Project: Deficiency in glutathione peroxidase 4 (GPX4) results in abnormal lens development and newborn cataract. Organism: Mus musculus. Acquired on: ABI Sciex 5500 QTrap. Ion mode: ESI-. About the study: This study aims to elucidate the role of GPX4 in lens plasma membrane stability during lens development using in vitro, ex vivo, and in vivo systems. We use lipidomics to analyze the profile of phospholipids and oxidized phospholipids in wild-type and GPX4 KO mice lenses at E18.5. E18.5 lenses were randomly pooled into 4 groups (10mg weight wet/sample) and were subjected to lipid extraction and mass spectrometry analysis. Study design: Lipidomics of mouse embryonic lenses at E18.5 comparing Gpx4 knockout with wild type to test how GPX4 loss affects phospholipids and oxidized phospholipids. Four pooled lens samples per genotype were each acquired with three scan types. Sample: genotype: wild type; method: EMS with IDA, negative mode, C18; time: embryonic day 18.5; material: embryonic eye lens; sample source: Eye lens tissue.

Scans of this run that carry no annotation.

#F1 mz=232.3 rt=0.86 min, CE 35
m/z | 132.2 | 134.2 | 155.3 | 185.5 | 214.4 | 232.4
intensity | 6 | 14 | 9 | 78 | 45 | 100

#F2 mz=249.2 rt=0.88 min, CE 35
m/z | 116.1 | 136.1 | 154.3 | 160.4 | 164.3 | 176.9 | 180.6 | 182.4 | 188.3 | 188.7 | 204.7 | 208.7 | 228.5 | 229.7 | 230.4
intensity | 4 | 6 | 11 | 27 | 29 | 39 | 56 | 16 | 37 | 14 | 30 | 37 | 100 | 17 | 14

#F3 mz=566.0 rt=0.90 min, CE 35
m/z | 214.0 | 307.5 | 311.6 | 318.4 | 322.4 | 328.3 | 337.5 | 343.7 | 345.3 | 347.3 | 359.3 | 379.5 | 381.6 | 383.3 | 397.3 | 401.4 | 402.5 | 409.1 | 461.4 | 501.7 | 545.4 | 566.1
intensity | 21 | 28 | 19 | 25 | 67 | 43 | 24 | 49 | 22 | 21 | 25 | 22 | 32 | 28 | 24 | 47 | 19 | 28 | 21 | 39 | 24 | 100

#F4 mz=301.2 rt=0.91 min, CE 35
m/z | 146.4 | 157.0 | 163.2 | 166.4 | 170.4 | 176.2 | 176.8 | 196.3 | 204.4 | 212.4 | 214.2 | 216.3 | 220.4 | 232.3 | 236.5 | 240.4 | 250.4 | 254.2 | 256.5 | 260.3 | 280.3 | 301.5
intensity | 38 | 16 | 14 | 31 | 41 | 24 | 22 | 23 | 23 | 51 | 32 | 70 | 69 | 26 | 32 | 89 | 20 | 78 | 30 | 68 | 100 | 55

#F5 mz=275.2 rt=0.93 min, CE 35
m/z | 120.3 | 128.3 | 140.0 | 142.4 | 160.2 | 168.2 | 170.4 | 174.4 | 178.5 | 180.2 | 190.5 | 194.7 | 206.4 | 210.4 | 214.4 | 230.7 | 232.2 | 234.3 | 254.4 | 256.6 | 275.2
intensity | 15 | 7 | 6 | 29 | 8 | 10 | 15 | 11 | 8 | 22 | 20 | 7 | 14 | 7 | 23 | 17 | 37 | 31 | 100 | 7 | 19

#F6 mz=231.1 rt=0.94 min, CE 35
m/z | 118.8 | 132.2 | 134.2 | 138.5 | 140.4 | 142.0 | 142.5 | 146.1 | 146.6 | 148.4 | 159.2 | 166.7 | 168.0 | 170.2 | 182.4 | 183.0 | 184.4 | 186.3 | 190.2 | 210.3 | 229.5 | 231.5
intensity | 4 | 53 | 19 | 13 | 39 | 11 | 14 | 15 | 28 | 9 | 4 | 23 | 19 | 43 | 86 | 4 | 61 | 13 | 100 | 25 | 15 | 4

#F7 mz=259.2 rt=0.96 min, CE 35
m/z | 118.0 | 132.3 | 142.5 | 148.2 | 154.3 | 170.4 | 174.2 | 174.7 | 192.7 | 194.4 | 197.0 | 198.4 | 210.0 | 210.4 | 214.4 | 218.5 | 219.0 | 230.7 | 238.2 | 238.7 | 240.4 | 259.3
intensity | 12 | 18 | 15 | 18 | 100 | 43 | 26 | 25 | 29 | 15 | 9 | 39 | 7 | 27 | 15 | 18 | 17 | 20 | 12 | 27 | 36 | 7

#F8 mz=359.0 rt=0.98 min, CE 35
m/z | 136.4 | 158.7 | 184.1 | 202.6 | 208.1 | 210.4 | 232.2 | 234.5 | 236.9 | 254.3 | 270.4 | 274.3 | 290.5 | 294.5 | 298.2 | 312.1 | 312.6 | 314.5 | 318.5 | 322.4 | 338.5 | 340.5
intensity | 11 | 9 | 6 | 16 | 6 | 25 | 17 | 18 | 8 | 100 | 9 | 32 | 9 | 18 | 62 | 11 | 9 | 16 | 88 | 7 | 76 | 22

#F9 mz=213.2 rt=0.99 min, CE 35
m/z | 100.0 | 118.5 | 124.1 | 132.4 | 138.3 | 144.3 | 148.2 | 152.6 | 153.1 | 164.4 | 168.3 | 171.4 | 172.3 | 192.4 | 197.4 | 198.2 | 213.4
intensity | 14 | 27 | 6 | 12 | 6 | 7 | 14 | 7 | 5 | 8 | 25 | 13 | 4 | 76 | 100 | 15 | 47

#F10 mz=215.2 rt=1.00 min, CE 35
m/z | 136.4 | 154.4 | 155.5 | 156.3 | 156.7 | 170.4 | 194.4 | 196.2
intensity | 10 | 25 | 55 | 100 | 12 | 20 | 21 | 20

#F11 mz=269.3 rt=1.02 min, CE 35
m/z | 112.3 | 116.2 | 160.7 | 164.3 | 176.5 | 180.2 | 181.2 | 184.6 | 188.4 | 204.5 | 208.3 | 218.3 | 220.7 | 222.4 | 224.4 | 228.2 | 230.6 | 248.4 | 269.6
intensity | 13 | 27 | 17 | 60 | 16 | 12 | 13 | 13 | 19 | 67 | 25 | 16 | 14 | 17 | 13 | 28 | 16 | 100 | 24

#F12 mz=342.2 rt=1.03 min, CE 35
m/z | 124.2 | 126.5 | 129.1 | 168.4 | 185.3 | 213.3 | 217.3 | 229.3 | 234.3 | 237.2 | 238.4 | 255.4 | 267.4 | 273.4 | 281.1 | 281.6 | 295.5 | 301.3 | 302.4 | 313.7 | 321.6 | 342.4
intensity | 11 | 45 | 11 | 47 | 12 | 26 | 28 | 15 | 8 | 26 | 14 | 15 | 14 | 8 | 8 | 19 | 28 | 90 | 47 | 11 | 100 | 24

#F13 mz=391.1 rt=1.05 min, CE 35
m/z | 171.4 | 266.5 | 310.3 | 330.4 | 350.4 | 370.5
intensity | 100 | 9 | 5 | 8 | 8 | 11

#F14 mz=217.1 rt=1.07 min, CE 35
m/z | 124.4 | 132.4 | 138.6 | 147.2 | 152.4 | 154.6 | 156.4 | 158.8 | 170.5 | 172.6 | 176.4 | 188.4 | 189.6 | 196.5 | 198.5
intensity | 23 | 23 | 16 | 25 | 76 | 10 | 24 | 25 | 41 | 29 | 49 | 22 | 100 | 90 | 27

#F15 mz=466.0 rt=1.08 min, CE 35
m/z | 135.3 | 136.5 | 292.5 | 297.4 | 301.5 | 307.5 | 311.4 | 313.4 | 316.6 | 321.4 | 339.4 | 341.5 | 345.3 | 349.3 | 355.4 | 361.4 | 379.5 | 425.3 | 445.4
intensity | 37 | 13 | 8 | 24 | 26 | 8 | 24 | 21 | 39 | 100 | 11 | 47 | 21 | 5 | 13 | 47 | 18 | 18 | 16

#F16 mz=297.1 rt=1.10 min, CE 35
m/z | 112.2 | 146.3 | 148.2 | 155.1 | 168.2 | 188.3 | 192.5 | 196.3 | 200.2 | 204.8 | 208.4 | 212.3 | 216.4 | 228.5 | 232.2 | 236.7 | 248.2 | 250.4 | 256.3 | 258.3 | 276.4 | 278.5
intensity | 11 | 22 | 7 | 10 | 13 | 15 | 15 | 10 | 11 | 12 | 10 | 17 | 14 | 18 | 100 | 24 | 12 | 9 | 35 | 11 | 27 | 13

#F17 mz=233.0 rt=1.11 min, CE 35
m/z | 108.5 | 116.2 | 132.3 | 134.2 | 164.2 | 172.2 | 185.7 | 186.4 | 187.1 | 188.4 | 192.4 | 204.2 | 212.3 | 214.3
intensity | 6 | 5 | 6 | 15 | 10 | 8 | 12 | 7 | 7 | 6 | 24 | 14 | 22 | 100

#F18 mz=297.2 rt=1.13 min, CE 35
m/z | 112.6 | 140.6 | 148.2 | 150.2 | 151.4 | 166.3 | 172.3 | 188.4 | 192.3 | 214.1 | 216.1 | 228.5 | 230.6 | 232.3 | 236.5 | 246.2 | 248.4 | 252.6 | 256.3 | 276.2 | 276.8 | 278.8
intensity | 8 | 8 | 12 | 10 | 12 | 14 | 11 | 10 | 19 | 18 | 16 | 14 | 37 | 100 | 7 | 7 | 16 | 8 | 71 | 49 | 7 | 12

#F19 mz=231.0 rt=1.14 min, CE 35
m/z | 118.5 | 122.3 | 132.2 | 140.3 | 142.5 | 146.2 | 162.4 | 166.4 | 170.1 | 182.1 | 184.3 | 190.3 | 210.1 | 210.6 | 212.5 | 215.4
intensity | 11 | 8 | 100 | 19 | 12 | 6 | 6 | 6 | 14 | 20 | 61 | 69 | 23 | 33 | 4 | 6

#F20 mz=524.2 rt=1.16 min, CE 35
m/z | 192.9 | 204.5 | 224.4 | 226.3 | 244.0 | 246.4 | 304.3 | 307.0 | 307.8 | 311.5 | 359.4 | 379.4 | 394.5 | 399.5 | 413.2 | 419.4 | 423.5 | 443.3 | 463.4 | 483.4 | 503.5 | 524.5
intensity | 48 | 100 | 80 | 82 | 55 | 74 | 30 | 32 | 42 | 36 | 74 | 82 | 35 | 44 | 41 | 47 | 33 | 33 | 56 | 32 | 36 | 42

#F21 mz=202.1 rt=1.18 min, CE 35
m/z | 141.4 | 156.2 | 157.4 | 160.9
intensity | 24 | 9 | 100 | 12

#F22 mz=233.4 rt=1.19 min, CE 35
m/z | 148.1 | 149.1 | 168.2 | 186.5 | 190.3 | 212.4 | 214.5 | 215.2 | 215.7 | 233.3
intensity | 3 | 2 | 5 | 47 | 5 | 12 | 33 | 39 | 12 | 100

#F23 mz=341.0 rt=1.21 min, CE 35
m/z | 138.4 | 152.2 | 180.3 | 192.3 | 196.3 | 208.3 | 216.4 | 236.4 | 238.6 | 239.2 | 244.0 | 254.5 | 256.5 | 260.3 | 266.5 | 276.3 | 280.4 | 294.5 | 300.4 | 312.9 | 320.4 | 322.4
intensity | 15 | 14 | 11 | 11 | 8 | 16 | 64 | 50 | 14 | 6 | 7 | 10 | 23 | 34 | 4 | 21 | 27 | 15 | 85 | 9 | 100 | 27

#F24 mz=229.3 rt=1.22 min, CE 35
m/z | 110.5 | 140.4 | 142.4 | 144.4 | 160.5 | 166.4 | 166.8 | 168.7 | 170.2 | 180.2 | 182.6 | 188.1 | 188.7 | 189.1 | 208.2 | 210.1 | 210.8 | 229.3
intensity | 8 | 42 | 63 | 9 | 15 | 51 | 11 | 22 | 12 | 80 | 71 | 14 | 12 | 26 | 100 | 22 | 23 | 43

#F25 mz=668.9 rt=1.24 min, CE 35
m/z | 132.2 | 312.5 | 326.3 | 342.6 | 380.3 | 398.5 | 404.4 | 416.3 | 418.5 | 420.5 | 424.5 | 432.5 | 444.4 | 464.5 | 484.5 | 500.5 | 504.4 | 524.5 | 588.8 | 628.7 | 648.6 | 668.7
intensity | 12 | 14 | 20 | 20 | 40 | 14 | 18 | 14 | 19 | 16 | 25 | 15 | 15 | 20 | 20 | 19 | 19 | 14 | 11 | 14 | 14 | 100

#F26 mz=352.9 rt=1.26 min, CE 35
m/z | 164.5 | 198.4 | 200.6 | 204.3 | 208.4 | 216.4 | 220.3 | 228.4 | 248.3 | 264.3 | 266.4 | 268.4 | 272.2 | 274.3 | 288.3 | 292.4 | 304.5 | 308.4 | 312.4 | 324.5 | 332.4 | 334.4
intensity | 8 | 9 | 12 | 17 | 12 | 9 | 14 | 29 | 39 | 9 | 8 | 13 | 17 | 10 | 11 | 23 | 14 | 14 | 64 | 16 | 100 | 33

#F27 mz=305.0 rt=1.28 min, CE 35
m/z | 130.3 | 154.2 | 154.8 | 160.3 | 170.1 | 175.0 | 180.3 | 182.3 | 192.4 | 196.5 | 198.6 | 216.5 | 218.2 | 220.4 | 224.5 | 236.2 | 240.5 | 244.2 | 245.0 | 260.5 | 264.4 | 284.5
intensity | 30 | 30 | 26 | 18 | 8 | 11 | 21 | 21 | 38 | 36 | 26 | 22 | 20 | 100 | 17 | 11 | 50 | 71 | 16 | 23 | 78 | 63

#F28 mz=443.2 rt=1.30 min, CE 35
m/z | 293.5 | 294.1 | 298.2 | 302.4 | 306.4 | 308.5 | 312.2 | 314.4 | 316.4 | 318.4 | 320.3 | 322.3 | 324.5 | 338.4 | 342.5 | 352.4 | 354.5 | 362.4 | 374.4 | 382.5 | 402.4 | 422.4
intensity | 12 | 16 | 55 | 24 | 21 | 17 | 13 | 41 | 32 | 39 | 24 | 18 | 16 | 16 | 38 | 57 | 16 | 39 | 27 | 32 | 43 | 100

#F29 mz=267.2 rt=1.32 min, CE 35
m/z | 114.0 | 116.2 | 118.1 | 120.6 | 138.2 | 150.8 | 154.5 | 156.4 | 162.1 | 162.5 | 164.3 | 168.2 | 182.3 | 183.2 | 198.5 | 202.3 | 202.6 | 206.3 | 222.4 | 226.3 | 246.5 | 267.6
intensity | 36 | 28 | 42 | 10 | 40 | 16 | 12 | 16 | 10 | 22 | 32 | 32 | 18 | 32 | 100 | 12 | 28 | 12 | 36 | 58 | 94 | 40

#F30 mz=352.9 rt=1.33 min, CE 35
m/z | 114.3 | 128.2 | 152.6 | 180.8 | 196.3 | 198.3 | 204.3 | 222.3 | 228.3 | 244.4 | 248.6 | 264.3 | 268.5 | 272.4 | 288.2 | 292.3 | 308.5 | 312.4 | 316.3 | 332.4 | 334.3 | 334.9
intensity | 9 | 8 | 6 | 12 | 7 | 10 | 18 | 6 | 27 | 16 | 15 | 12 | 9 | 10 | 10 | 15 | 23 | 95 | 12 | 100 | 22 | 23

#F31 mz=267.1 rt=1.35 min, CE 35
m/z | 108.1 | 116.2 | 118.4 | 132.3 | 144.5 | 154.2 | 160.4 | 162.6 | 164.3 | 168.3 | 178.9 | 180.3 | 182.4 | 183.1 | 198.4 | 206.5 | 217.9 | 222.3 | 226.3 | 238.8 | 246.0 | 246.5
intensity | 14 | 23 | 8 | 8 | 12 | 6 | 10 | 39 | 25 | 11 | 17 | 16 | 100 | 9 | 21 | 32 | 16 | 26 | 60 | 11 | 13 | 55

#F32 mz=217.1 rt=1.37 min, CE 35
m/z | 112.2 | 128.2 | 132.3 | 134.4 | 148.3 | 152.6 | 153.3 | 154.3 | 156.3 | 156.9 | 166.3 | 170.4 | 172.7 | 176.4 | 188.8 | 196.2 | 198.4 | 217.5
intensity | 38 | 27 | 43 | 17 | 22 | 100 | 15 | 14 | 71 | 10 | 30 | 38 | 15 | 39 | 21 | 80 | 45 | 22

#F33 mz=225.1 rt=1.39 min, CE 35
m/z | 136.5 | 140.2 | 140.5 | 148.5 | 156.2 | 160.4 | 180.4 | 196.4 | 204.5
intensity | 6 | 5 | 6 | 4 | 20 | 5 | 18 | 6 | 100

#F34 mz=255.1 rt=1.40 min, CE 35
m/z | 104.3 | 110.0 | 142.2 | 148.4 | 150.7 | 152.4 | 157.1 | 166.4 | 170.4 | 171.1 | 174.4 | 186.3 | 190.3 | 194.2 | 206.3 | 208.5 | 210.3 | 211.5 | 214.3 | 234.3 | 236.2 | 236.9
intensity | 32 | 5 | 23 | 38 | 9 | 30 | 24 | 20 | 100 | 7 | 32 | 23 | 13 | 28 | 26 | 15 | 16 | 14 | 35 | 32 | 11 | 7

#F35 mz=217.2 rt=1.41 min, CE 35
m/z | 112.4 | 126.5 | 128.3 | 132.4 | 148.3 | 152.8 | 155.4 | 156.4 | 166.1 | 168.4 | 170.6 | 172.3 | 176.3 | 189.3 | 196.3 | 198.4
intensity | 45 | 15 | 23 | 91 | 100 | 27 | 20 | 86 | 6 | 25 | 15 | 20 | 31 | 26 | 61 | 13

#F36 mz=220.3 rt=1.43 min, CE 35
m/z | 109.9 | 154.4 | 155.4 | 156.4 | 157.3 | 171.5 | 172.1 | 172.8 | 173.4 | 174.3 | 176.3 | 189.7 | 200.3 | 220.4
intensity | 6 | 39 | 19 | 28 | 15 | 34 | 13 | 31 | 100 | 13 | 4 | 7 | 4 | 70

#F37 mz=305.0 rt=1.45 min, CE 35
m/z | 116.0 | 134.3 | 152.4 | 154.3 | 160.5 | 162.2 | 170.3 | 180.5 | 183.1 | 190.6 | 198.5 | 216.4 | 218.7 | 220.2 | 236.4 | 240.5 | 244.4 | 264.4 | 266.3 | 284.3 | 284.9 | 286.3
intensity | 14 | 20 | 18 | 17 | 12 | 7 | 22 | 42 | 23 | 37 | 37 | 42 | 12 | 100 | 21 | 39 | 90 | 61 | 6 | 52 | 14 | 7

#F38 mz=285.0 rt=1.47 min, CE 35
m/z | 130.3 | 136.2 | 152.3 | 156.9 | 160.4 | 176.7 | 179.1 | 180.6 | 182.2 | 196.5 | 198.3 | 211.0 | 216.4 | 220.4 | 222.6 | 236.2 | 240.7 | 244.4 | 256.1 | 264.2 | 264.9 | 266.3
intensity | 22 | 26 | 20 | 32 | 27 | 23 | 12 | 100 | 27 | 12 | 21 | 15 | 52 | 11 | 52 | 23 | 10 | 37 | 19 | 47 | 9 | 12

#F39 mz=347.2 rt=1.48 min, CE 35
m/z | 201.4 | 210.2 | 214.3 | 222.1 | 224.6 | 238.3 | 240.3 | 258.2 | 262.6 | 266.4 | 274.3 | 278.4 | 282.6 | 286.3 | 292.2 | 298.2 | 300.7 | 306.5 | 308.2 | 310.4 | 326.4 | 328.4
intensity | 11 | 38 | 13 | 10 | 10 | 9 | 16 | 10 | 11 | 13 | 48 | 14 | 12 | 22 | 53 | 17 | 17 | 87 | 19 | 100 | 88 | 17

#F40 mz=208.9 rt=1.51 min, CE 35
m/z | 123.3 | 142.2 | 156.5 | 164.7 | 168.6 | 172.4 | 209.3
intensity | 18 | 10 | 10 | 6 | 4 | 100 | 5

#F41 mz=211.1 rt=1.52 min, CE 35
m/z | 122.3 | 125.3 | 130.4 | 138.2 | 138.8 | 140.1 | 142.5 | 146.2 | 150.4 | 151.0 | 152.2 | 156.1 | 166.5 | 170.4 | 171.4 | 172.5 | 174.2 | 180.5 | 182.6 | 190.3 | 191.2
intensity | 8 | 7 | 14 | 15 | 11 | 26 | 21 | 9 | 12 | 12 | 9 | 22 | 25 | 19 | 13 | 100 | 11 | 11 | 30 | 17 | 13

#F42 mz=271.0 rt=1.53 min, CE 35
m/z | 123.3 | 150.2 | 150.7 | 152.1 | 152.5 | 154.2 | 182.4 | 210.2 | 212.4 | 224.3 | 252.3
intensity | 8 | 15 | 16 | 100 | 73 | 90 | 7 | 50 | 24 | 11 | 5

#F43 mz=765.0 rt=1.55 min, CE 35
m/z | 152.0 | 316.6 | 342.6 | 424.3 | 444.1 | 454.5 | 472.7 | 480.7 | 500.3 | 502.1 | 502.8 | 514.1 | 516.4 | 560.3 | 562.1 | 580.2 | 582.3 | 608.5 | 650.7 | 704.7 | 736.1 | 764.7
intensity | 24 | 73 | 41 | 54 | 68 | 27 | 32 | 30 | 73 | 38 | 27 | 49 | 65 | 100 | 41 | 59 | 32 | 49 | 57 | 27 | 51 | 51

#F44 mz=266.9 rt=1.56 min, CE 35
m/z | 150.2 | 208.2 | 208.8
intensity | 100 | 13 | 7

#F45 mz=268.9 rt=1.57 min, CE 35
m/z | 150.2 | 152.3 | 208.2 | 208.6 | 210.1 | 214.6
intensity | 38 | 100 | 4 | 12 | 26 | 11

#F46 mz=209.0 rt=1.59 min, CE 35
m/z | 120.4 | 123.2 | 140.5 | 142.3 | 147.8 | 150.1 | 156.2 | 172.5 | 180.3 | 188.5
intensity | 9 | 16 | 4 | 41 | 4 | 9 | 9 | 100 | 6 | 6

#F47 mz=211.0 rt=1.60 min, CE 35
m/z | 114.3 | 122.2 | 142.3 | 150.3 | 151.8 | 152.3 | 153.1 | 156.6 | 162.4 | 164.3 | 166.3 | 170.5 | 172.4 | 174.4 | 192.4 | 211.3
intensity | 13 | 10 | 65 | 11 | 14 | 49 | 11 | 9 | 15 | 19 | 16 | 32 | 100 | 49 | 51 | 19

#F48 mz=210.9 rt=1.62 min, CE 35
m/z | 114.4 | 116.3 | 138.4 | 142.4 | 144.3 | 150.2 | 152.2 | 152.8 | 155.4 | 164.0 | 166.4 | 167.2 | 170.4 | 172.4 | 174.3 | 182.3 | 190.4 | 192.3
intensity | 14 | 22 | 11 | 48 | 12 | 16 | 29 | 4 | 15 | 4 | 22 | 11 | 9 | 100 | 67 | 13 | 37 | 67

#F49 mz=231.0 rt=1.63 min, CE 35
m/z | 102.2 | 104.3 | 112.1 | 115.2 | 116.3 | 118.3 | 126.3 | 130.5 | 139.4 | 140.1 | 150.5 | 160.4 | 162.3 | 166.5 | 170.6 | 171.0 | 171.6 | 172.5 | 182.2 | 190.2 | 198.2 | 210.2
intensity | 57 | 100 | 5 | 13 | 16 | 40 | 7 | 9 | 11 | 16 | 8 | 12 | 91 | 7 | 13 | 16 | 8 | 32 | 41 | 24 | 16 | 62

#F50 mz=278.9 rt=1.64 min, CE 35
m/z | 122.2 | 127.4 | 132.0 | 152.2 | 162.3 | 174.9 | 182.3 | 190.5 | 194.5 | 196.6 | 198.5 | 202.4 | 210.2 | 210.7 | 214.5 | 218.4 | 219.6 | 232.4 | 238.0 | 258.5
intensity | 17 | 36 | 10 | 100 | 33 | 33 | 14 | 10 | 24 | 14 | 68 | 15 | 64 | 28 | 10 | 14 | 22 | 10 | 12 | 36

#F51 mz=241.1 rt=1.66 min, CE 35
m/z | 104.2 | 116.5 | 130.4 | 132.1 | 132.8 | 154.0 | 154.7 | 156.3 | 172.4 | 176.3 | 179.0 | 196.2 | 198.6 | 220.6 | 240.7
intensity | 38 | 5 | 77 | 6 | 48 | 6 | 6 | 98 | 100 | 33 | 16 | 9 | 28 | 14 | 34

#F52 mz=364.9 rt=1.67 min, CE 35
m/z | 102.2 | 114.3 | 220.1 | 232.1 | 248.0 | 256.5 | 260.2 | 264.5 | 278.6 | 280.6 | 284.3 | 290.2 | 296.4 | 304.5 | 305.1 | 306.6 | 316.4 | 318.6 | 320.5 | 324.4 | 344.4 | 346.6
intensity | 32 | 58 | 8 | 8 | 9 | 8 | 13 | 16 | 9 | 9 | 13 | 11 | 10 | 100 | 8 | 10 | 11 | 13 | 29 | 59 | 65 | 18

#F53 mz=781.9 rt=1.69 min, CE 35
m/z | 332.3 | 423.8 | 460.4 | 497.3 | 557.6 | 559.5 | 577.8 | 587.3 | 652.6 | 681.9 | 695.7 | 701.6 | 782.3
intensity | 17 | 70 | 17 | 26 | 39 | 22 | 78 | 91 | 9 | 52 | 9 | 17 | 100

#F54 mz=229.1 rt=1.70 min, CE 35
m/z | 102.2 | 112.1 | 113.2 | 114.4 | 116.3 | 138.4 | 140.3 | 160.3 | 160.9 | 166.5 | 168.3 | 170.5 | 180.5 | 182.2 | 184.2 | 188.4 | 192.1 | 200.6 | 208.4 | 208.8 | 210.3
intensity | 23 | 12 | 58 | 20 | 15 | 10 | 18 | 58 | 8 | 20 | 95 | 8 | 90 | 38 | 55 | 18 | 38 | 13 | 13 | 100 | 10

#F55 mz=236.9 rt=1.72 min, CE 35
m/z | 132.2 | 133.1 | 150.4 | 152.3 | 155.5 | 166.4 | 168.3 | 170.3 | 172.5 | 174.2 | 176.4 | 190.0 | 190.9 | 192.5 | 196.4 | 200.5 | 208.4 | 216.4 | 218.4
intensity | 14 | 11 | 9 | 13 | 20 | 16 | 32 | 6 | 8 | 8 | 28 | 6 | 9 | 14 | 27 | 85 | 30 | 38 | 100

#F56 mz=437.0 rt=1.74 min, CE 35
m/z | 164.3 | 185.6 | 218.4 | 272.1 | 300.2 | 304.5 | 308.3 | 312.5 | 316.5 | 320.4 | 326.5 | 328.4 | 332.5 | 336.4 | 346.4 | 348.4 | 356.4 | 368.5 | 376.3 | 396.4 | 416.4 | 418.6
intensity | 20 | 20 | 44 | 33 | 32 | 31 | 30 | 87 | 61 | 24 | 22 | 57 | 51 | 20 | 22 | 37 | 51 | 21 | 100 | 81 | 95 | 41

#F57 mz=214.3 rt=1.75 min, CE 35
m/z | 155.5 | 156.2 | 214.6
intensity | 100 | 25 | 20

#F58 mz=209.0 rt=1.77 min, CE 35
m/z | 120.2 | 142.4 | 156.4 | 172.5 | 173.3 | 180.3
intensity | 5 | 7 | 10 | 100 | 7 | 10

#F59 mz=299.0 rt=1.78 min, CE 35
m/z | 234.6 | 238.3
intensity | 91 | 100

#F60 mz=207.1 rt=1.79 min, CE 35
m/z | 116.4 | 118.4 | 122.4 | 146.3 | 158.5 | 162.4 | 166.4 | 174.4 | 186.3
intensity | 7 | 29 | 7 | 5 | 6 | 100 | 13 | 30 | 26
